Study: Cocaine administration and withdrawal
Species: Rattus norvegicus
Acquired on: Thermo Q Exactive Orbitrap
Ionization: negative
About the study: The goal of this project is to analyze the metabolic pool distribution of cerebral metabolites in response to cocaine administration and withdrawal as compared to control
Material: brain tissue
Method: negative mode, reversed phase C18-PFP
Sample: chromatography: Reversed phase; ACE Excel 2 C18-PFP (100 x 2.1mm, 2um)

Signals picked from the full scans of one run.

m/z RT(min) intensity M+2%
783.2 3.43 6.2e4 -
895.1 3.47 1.1e5 -
329.2 3.49 4.3e4 -
513.0 3.60 1.6e5 7
451.4 3.60 1.7e5 6
915.9 3.67 5.7e4 -
257.2 3.74 4.9e4 -
997.8 3.74 4.1e4 -
973.7 3.78 6.9e4 7
969.3 3.80 1.3e5 7
457.2 3.83 1.0e5 10
987.7 3.85 9.4e4 9
413.3 3.93 5.2e4 13
981.3 3.96 4.7e4 -
980.7 3.96 6.2e4 -
158.2 4.07 2.5e6 1
156.3 4.07 6.9e4 -
355.2 4.07 4.2e4 8
157.2 4.08 2.8e5 -
487.3 4.11 9.5e5 5
243.2 4.11 2.5e5 -
509.3 4.11 1.3e5 7
975.4 4.11 1.2e5 13
997.5 4.11 8.3e4 21
531.3 4.11 4.1e4 14
444.2 4.13 4.1e4 -
283.2 4.13 2.0e5 3
594.3 4.13 5.1e4 11
444.3 4.17 8.9e4 -
393.3 4.18 4.0e5 10
196.2 4.18 6.6e4 -
415.3 4.18 5.2e4 -
446.3 4.22 5.6e4 9
395.3 4.26 1.1e5 10
285.2 4.40 4.4e5 2
142.1 4.40 5.0e4 -
307.2 4.40 4.0e4 -
395.3 4.42 4.6e4 -
309.2 4.46 8.1e4 7
471.3 4.46 7.0e4 -
444.3 4.46 6.4e4 -
471.3 4.52 1.0e5 8
333.3 4.54 1.3e5 -
157.1 4.61 5.3e4 -
335.2 4.61 1.1e5 8
239.2 4.63 4.1e4 -
293.2 4.65 5.7e5 3
377.0 4.65 5.2e4 -
155.1 4.67 8.8e4 -
311.3 4.67 7.9e5 3
333.2 4.67 7.4e4 -
243.2 4.68 1.3e5 -
305.1 4.69 6.3e4 -
335.2 4.71 4.7e4 -
422.3 4.73 5.6e4 -
357.2 4.73 4.0e4 -
377.2 4.74 1.1e5 10
379.9 4.81 1.1e5 -
382.0 4.81 6.4e4 22
374.3 4.81 4.4e4 10
422.3 4.82 1.2e5 9
345.5 4.85 3.8e4 -
999.8 4.85 4.2e4 -
541.4 4.86 2.5e5 8
313.3 4.87 2.9e5 4
277.2 4.87 5.4e4 -
361.3 4.88 7.4e4 -
287.2 4.88 4.3e4 -
397.3 4.89 5.4e4 -
190.3 4.90 6.5e6 1
189.4 4.90 1.4e6 -
188.5 4.90 2.1e5 -
241.2 4.91 3.5e5 5
215.2 4.91 4.2e4 -
297.2 4.93 6.3e4 -
171.1 4.93 5.6e4 -
376.3 4.93 4.1e4 17
422.3 4.95 1.0e5 11
514.4 4.99 1.4e5 12
497.3 4.99 4.0e4 20
243.3 5.00 1.8e5 -
760.0 5.00 1.5e5 13
444.9 5.00 7.9e4 -
379.3 5.01 4.4e6 8
241.2 5.01 2.6e5 -
781.3 5.01 2.5e5 19
758.3 5.01 1.4e5 -
401.3 5.01 6.0e4 -
407.3 5.01 8.0e5 4
809.5 5.01 6.4e4 25
491.0 5.02 7.8e4 8
837.6 5.02 4.6e4 20
223.2 5.03 8.8e4 -
267.1 5.03 4.2e4 -
279.2 5.04 5.9e4 -
243.2 5.05 8.5e5 2
269.2 5.06 2.2e5 -
316.1 5.06 6.0e4 -
221.1 5.07 1.8e6 -
277.1 5.08 5.9e5 -
197.1 5.08 1.6e5 -
255.2 5.08 1.1e5 -
327.3 5.08 7.7e4 -
249.2 5.10 2.4e5 -
315.3 5.11 4.8e4 -
241.2 5.12 9.6e4 -
317.1 5.13 2.2e5 -
681.3 5.13 4.0e4 -
271.3 5.14 3.9e5 5
295.2 5.14 2.0e5 -
659.3 5.14 5.0e4 -
635.3 5.14 3.7e5 7
657.3 5.15 1.0e5 -
391.3 5.16 1.2e5 10
457.3 5.16 4.5e4 -
223.2 5.16 2.3e6 2
292.8 5.16 7.8e4 -
247.2 5.17 1.0e7 2
363.3 5.17 1.2e6 7
211.2 5.17 2.4e5 -
494.9 5.17 1.4e5 -
293.0 5.17 9.1e4 -
429.0 5.17 7.5e4 19
199.2 5.18 1.4e6 2
354.5 5.18 1.1e5 -
661.3 5.18 3.6e5 -
683.3 5.18 1.2e5 -
445.2 5.20 6.7e4 24
397.3 5.20 1.0e5 -
339.4 5.22 1.4e5 -
225.2 5.22 6.6e6 2
286.2 5.22 8.9e4 -
265.2 5.22 7.8e4 -
271.0 5.22 6.7e4 -
261.2 5.22 5.6e4 -
450.9 5.22 4.1e4 -
398.8 5.23 1.3e6 -
354.9 5.23 7.7e5 10
297.2 5.23 6.5e5 -
580.9 5.23 8.0e4 -
501.3 5.23 6.4e4 -
249.2 5.24 1.3e7 -
498.7 5.24 3.5e5 -
604.5 5.24 1.7e5 -
294.9 5.24 1.2e5 -
501.0 5.24 9.0e4 -
273.2 5.24 8.3e4 -
474.8 5.24 7.0e4 -
435.4 5.24 4.6e4 18
354.2 5.24 1.7e5 -
605.0 5.24 1.2e5 -
441.3 5.24 6.7e4 27
568.4 5.24 5.3e4 -
213.2 5.25 1.4e7 1
299.3 5.25 9.2e5 4
569.0 5.25 1.9e5 -
258.9 5.25 8.1e4 -
237.3 5.25 6.5e4 -
591.3 5.25 5.3e4 -
340.4 5.25 4.0e4 -
281.3 5.25 2.2e6 -
384.9 5.25 6.7e4 -
427.1 5.25 5.0e4 -
91.0 5.25 4.3e4 -
233.2 5.26 4.4e4 -
401.0 5.26 3.9e4 -
419.3 5.26 3.8e4 -
275.2 5.27 2.6e6 -
372.8 5.27 5.5e4 -
359.2 5.27 4.5e4 -
263.2 5.28 4.7e4 -
251.2 5.28 3.6e6 -
311.2 5.28 6.1e5 10
394.9 5.28 4.9e4 -
862.3 5.28 4.6e4 -
239.3 5.29 9.8e5 -
291.3 5.29 4.7e4 -
617.3 5.29 4.7e5 -
876.2 5.29 7.3e4 -
518.4 5.29 4.4e4 -
254.4 5.30 2.4e6 -
593.3 5.30 4.3e5 -
951.1 5.30 5.1e4 -
353.3 5.30 4.1e4 -
888.2 5.31 7.8e4 -
227.2 5.31 8.5e6 1
504.9 5.31 1.5e5 -
272.9 5.31 9.6e4 -
454.9 5.31 8.0e4 -
494.3 5.31 6.2e4 -
656.6 5.31 5.3e4 -
301.2 5.32 1.9e7 2
602.9 5.32 6.8e5 -
578.7 5.32 5.4e5 -
569.3 5.32 2.7e5 8
322.9 5.32 2.4e5 -
346.5 5.32 9.2e4 -
601.6 5.32 9.2e4 -
578.0 5.32 8.5e4 -
660.5 5.32 7.5e4 -
